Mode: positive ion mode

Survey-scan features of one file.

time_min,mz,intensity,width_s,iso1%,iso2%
16.91,401.931,2.7e1,7,-,-
16.91,492.456,2.3e1,3,-,-
16.91,545.473,2.3e1,3,-,-
16.91,504.443,2.3e1,8,-,-
16.91,252.877,1.4e1,3,-,-
16.92,639.658,3.2e1,5,-,-
16.92,357.265,2.0e1,5,-,-
16.93,623.616,5.1e1,3,-,-
16.93,508.481,4.3e1,8,-,-
16.93,686.651,3.8e1,13,-,-
16.93,541.551,3.0e1,5,-,-
16.93,527.545,2.4e1,5,-,-
16.93,103.958,2.2e1,15,-,-
16.93,327.247,2.1e1,13,-,-
16.94,644.604,6.8e1,13,-,-
16.94,362.925,6.0e1,12,-,-
16.94,676.669,5.8e1,13,-,-
16.94,633.602,4.8e1,7,-,-
16.94,682.634,3.8e1,6,-,-
16.94,496.488,3.7e1,3,-,-
16.94,605.893,2.6e1,5,-,-
16.94,170.097,2.3e1,14,-,-
16.94,450.402,2.1e1,4,-,-
16.94,906.807,1.9e1,5,-,-
16.94,717.709,1.5e1,5,-,-
16.94,217.102,1.1e1,6,-,-
16.95,566.892,4.5e1,3,-,-
16.95,770.823,3.0e1,5,-,-
16.95,486.509,2.2e1,8,-,-
16.95,111.016,1.7e1,5,-,-
16.95,532.487,4.0e1,5,-,-
16.95,569.584,3.5e1,5,-,-
16.95,802.777,2.5e1,4,-,-
16.95,740.700,1.8e1,5,-,-
16.95,974.811,1.3e1,4,-,-
16.96,647.618,4.2e1,4,-,-
16.96,642.592,3.9e1,4,-,-
16.96,702.688,3.8e1,3,-,-
16.96,653.675,3.2e1,6,-,-
16.96,537.910,3.1e1,14,-,-
